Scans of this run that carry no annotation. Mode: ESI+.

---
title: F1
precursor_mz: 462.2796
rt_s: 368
mz: [91.0534, 126.9987, 155.0002, 176.9837, 178.9892, 194.9938, 249.8720, 261.2474, 266.2711, 288.0376, 290.2710, 292.2836, 330.9131, 337.2555, 363.1288, 399.2118, 417.2197, 418.2200, 419.2233, 419.2582, 424.2384, 460.2675]
i: [4, 4, 5, 49, 4, 8, 6, 4, 12, 5, 8, 6, 4, 11, 4, 4, 100, 40, 5, 5, 4, 5]

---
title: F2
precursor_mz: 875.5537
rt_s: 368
mz: [155.0028, 198.0433, 266.2731, 267.2757, 284.2825, 285.2856, 364.2455, 420.2697, 421.2728, 438.2799, 439.2834, 440.2846]
i: [4, 3, 31, 5, 18, 3, 5, 13, 4, 100, 20, 4]

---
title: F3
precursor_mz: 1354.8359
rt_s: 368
mz: [266.2727, 284.2824, 339.2754, 340.2788, 419.2362, 420.2699, 438.2799, 439.2830, 462.2792, 463.2806, 480.2886, 481.2911, 482.2950]
i: [4, 4, 25, 6, 4, 4, 77, 21, 13, 3, 100, 28, 3]

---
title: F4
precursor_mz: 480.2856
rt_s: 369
mz: [155.0013, 265.2365, 308.2770, 309.2796, 339.2710, 340.2734]
i: [4, 3, 17, 4, 100, 20]

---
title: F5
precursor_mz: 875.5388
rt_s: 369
mz: [154.9996, 266.2680, 267.2717, 284.2778, 285.2827, 364.2411, 395.2314, 420.2628, 421.2654, 438.2724, 439.2755, 440.2787]
i: [6, 33, 8, 25, 3, 7, 3, 17, 5, 100, 21, 3]

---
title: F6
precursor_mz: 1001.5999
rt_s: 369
mz: [104.1005, 184.0624, 480.3161, 504.3144, 522.3260, 523.3286, 524.3314]
i: [9, 18, 3, 5, 100, 24, 4]

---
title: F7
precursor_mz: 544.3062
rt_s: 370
mz: [104.1005, 146.9729, 184.0624, 339.2705, 340.2740, 485.2361, 486.2393, 487.2426, 544.3052]
i: [25, 23, 8, 16, 4, 100, 22, 5, 19]

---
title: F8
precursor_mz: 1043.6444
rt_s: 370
mz: [104.1008, 184.0629, 504.3160, 522.3279, 523.3295, 524.3314, 1043.6451]
i: [11, 21, 4, 100, 30, 4, 15]

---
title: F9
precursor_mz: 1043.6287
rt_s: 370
mz: [104.0992, 184.0600, 504.3069, 522.3195, 523.3204, 524.3218, 1043.6279]
i: [19, 32, 8, 100, 47, 6, 22]

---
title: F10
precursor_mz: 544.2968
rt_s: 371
mz: [104.0988, 146.9701, 184.0592, 339.2640, 340.2669, 485.2275, 486.2307, 487.2319, 544.2962]
i: [26, 17, 3, 13, 4, 100, 23, 4, 16]

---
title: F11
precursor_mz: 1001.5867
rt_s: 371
mz: [104.0984, 184.0593, 480.3080, 481.3117, 504.3075, 522.3163, 523.3190, 524.3220]
i: [17, 23, 32, 8, 4, 100, 28, 5]

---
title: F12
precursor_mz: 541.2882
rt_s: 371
mz: [104.0987, 146.9700, 184.0584, 240.0823, 339.2630, 475.1776, 485.2279, 486.2305, 504.3058, 541.2878]
i: [41, 19, 6, 3, 19, 5, 100, 12, 10, 3]

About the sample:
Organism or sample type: Homo sapiens
Mass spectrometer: maXis
Method: organic extract, maXis
Material: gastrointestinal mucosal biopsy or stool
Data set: Human dataset
